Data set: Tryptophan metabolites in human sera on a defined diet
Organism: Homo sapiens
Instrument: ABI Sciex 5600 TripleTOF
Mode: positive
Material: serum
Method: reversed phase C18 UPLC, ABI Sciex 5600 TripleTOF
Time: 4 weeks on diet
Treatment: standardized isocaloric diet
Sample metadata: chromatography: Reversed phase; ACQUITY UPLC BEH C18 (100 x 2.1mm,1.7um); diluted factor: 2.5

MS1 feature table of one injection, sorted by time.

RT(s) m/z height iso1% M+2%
419 251.215 2.2e2 - -
419 218.953 7.4e1 - -
421 209.962 2.1e2 - -
421 310.239 2.1e2 - -
421 207.126 1.8e2 - -
421 132.114 1.5e2 - -
421 275.193 1.5e2 - -
421 262.891 1.5e2 - -
421 133.942 1.1e2 - -
423 149.059 1.5e2 - -
426 267.150 4.3e2 - -
426 153.143 3.5e2 - -
426 313.184 3.1e2 - -
426 197.934 3.0e2 - -
426 275.923 1.7e2 - -
426 118.948 1.6e2 - -
426 125.976 1.5e2 - -
426 358.248 1.4e2 - -
426 270.313 1.2e2 - -
426 413.321 1.2e2 - -
426 162.014 1.1e2 - -
426 253.211 1.1e2 - -
426 154.102 1.1e2 - -
426 293.890 1.1e2 - -
426 191.955 1.0e2 - -
426 181.952 1.0e2 - -
426 100.120 8.9e1 - -
426 237.967 8.4e1 - -
426 297.166 8.3e1 - -
426 155.020 8.2e1 - -
426 163.093 8.1e1 - -
426 142.102 7.1e1 - -
426 161.114 6.3e1 - -
428 235.020 2.3e2 - -
428 135.129 1.6e2 - -
428 128.081 1.1e2 - -
428 303.923 1.0e2 - -
428 221.985 9.4e1 - -
428 166.107 8.2e1 - -
430 391.280 4.8e2 - -
430 198.171 2.9e2 - -
430 199.116 2.8e2 - -
430 238.170 2.6e2 - -
430 236.194 2.4e2 - -
430 223.122 2.2e2 - -
430 189.109 2.1e2 - -
430 209.140 2.1e2 - -
430 230.169 1.8e2 - -
430 226.171 1.6e2 - -
430 170.115 1.4e2 - -
430 140.002 1.3e2 - -
430 143.096 1.2e2 - -
430 271.296 1.1e2 - -
430 235.121 1.0e2 - -
430 139.975 7.8e1 - -
430 148.948 7.2e1 - -
430 132.016 7.0e1 - -
433 128.963 7.5e2 - -
433 138.001 1.6e2 - -
433 208.052 1.3e2 - -
433 269.171 9.2e1 - -
433 138.069 8.3e1 - -
433 153.070 7.6e1 - -
433 163.957 7.1e1 - -
433 158.098 6.9e1 - -
433 68.998 6.8e1 - -
433 101.070 6.6e1 - -
435 355.155 1.1e2 - -
435 144.080 1.1e2 - -
435 115.097 7.8e1 - -
437 69.998 3.5e2 - -
437 191.127 1.1e2 - -
442 271.188 8.2e2 - -
442 185.133 4.8e2 - -
442 253.172 3.5e2 - -
442 85.001 1.3e2 - -
442 223.156 6.8e1 - -
446 157.103 1.2e3 - -
446 284.088 1.1e3 - -
446 107.095 1.1e3 - -
446 153.106 1.0e3 - -
446 195.121 9.2e2 13 -
446 318.116 9.1e2 - -
446 143.121 8.0e2 - -
446 151.091 8.0e2 - -
446 135.094 7.2e2 - -
446 123.092 7.1e2 - -
446 255.188 6.1e2 - -
446 111.090 5.1e2 - -
446 139.089 2.5e2 - -
446 93.077 2.5e2 - -
446 303.174 2.2e2 - -
446 181.105 8.4e1 - -
446 249.140 6.6e1 - -
449 311.186 6.3e2 - -
449 317.233 3.0e2 - -
449 129.983 8.3e1 - -
451 332.096 1.2e3 - -
451 111.054 1.2e3 - -
451 362.148 1.0e3 - -
451 123.128 3.3e2 - -
451 237.137 3.0e2 - -
451 179.126 2.8e2 - -
451 133.114 2.2e2 - -
451 84.051 1.4e2 - -
451 322.066 1.0e2 - -
451 156.120 8.4e1 - -
451 180.126 7.9e1 - -
453 435.313 7.3e2 - -
453 430.356 2.7e2 - -
453 128.982 2.5e2 - -
453 124.098 2.4e2 - -
453 149.108 2.3e2 - -
453 167.935 2.2e2 - -
453 275.923 1.7e2 - -
453 144.116 1.7e2 - -
453 262.889 1.4e2 - -
453 303.922 1.4e2 - -
453 109.075 1.3e2 - -
453 215.997 1.2e2 - -
453 267.152 1.1e2 - -
453 126.067 1.1e2 - -
453 137.075 1.0e2 - -
453 212.905 1.0e2 - -
456 413.325 3.4e2 - -
456 141.002 2.8e2 - -
456 140.084 2.2e2 - -
456 371.148 2.2e2 - -
456 220.205 1.9e2 - -
456 371.364 1.7e2 - -
456 227.160 1.3e2 - -
456 183.122 1.0e2 - -
456 393.345 8.0e1 - -
456 74.065 7.5e1 - -
458 300.182 1.2e3 29 16
458 361.265 1.0e3 - -
458 391.335 5.4e2 - -
458 139.125 4.7e2 - -
458 219.199 4.2e2 - -
458 226.168 3.7e2 - -
458 170.142 3.6e2 - -
458 151.127 3.4e2 - -
458 223.159 3.4e2 - -
458 159.979 3.3e2 - -
458 172.151 3.1e2 - -
458 239.153 2.9e2 - -
458 353.360 2.7e2 - -
458 91.061 2.4e2 - -
458 140.106 2.3e2 - -
458 172.996 2.1e2 - -
458 135.958 1.9e2 - -
458 188.091 1.9e2 - -
458 115.951 1.8e2 - -
458 351.198 1.8e2 - -
458 140.001 1.7e2 - -
458 130.099 1.6e2 - -
458 98.992 1.6e2 - -
458 143.049 1.5e2 - -
458 97.961 1.5e2 - -
458 157.139 1.4e2 - -
458 85.072 1.4e2 - -
458 209.104 1.3e2 - -
458 144.011 1.2e2 - -
458 185.115 1.0e2 - -
458 223.194 9.9e1 - -
458 217.887 8.4e1 - -
458 146.075 8.0e1 - -
458 179.090 7.6e1 - -
460 123.092 1.1e3 - -
460 331.248 9.1e2 - -
460 211.157 8.0e2 - -
460 342.140 7.5e2 - -
460 151.091 6.5e2 - -
460 95.093 6.4e2 - -
460 141.105 5.0e2 - -
460 155.122 4.4e2 - -
460 245.146 3.3e2 - -
460 105.079 3.2e2 - -
460 81.076 3.1e2 - -
460 295.186 2.5e2 - -
460 331.214 2.2e2 - -
460 193.143 2.2e2 - -
460 293.170 1.7e2 - -
460 100.084 1.6e2 - -
460 111.126 1.4e2 - -
460 135.057 8.3e1 - -
460 113.071 6.5e1 - -
462 195.121 1.0e3 - -
462 109.111 6.8e2 - -
462 143.973 4.4e2 - -
462 142.980 3.2e2 - -
462 153.074 1.6e2 - -
462 187.079 1.4e2 - -
462 161.113 1.4e2 - -
462 125.998 1.1e2 - -
465 183.098 2.0e2 - -
465 210.135 1.3e2 - -
467 185.135 1.3e2 - -
469 299.183 9.6e2 - -
472 259.184 7.2e2 - -
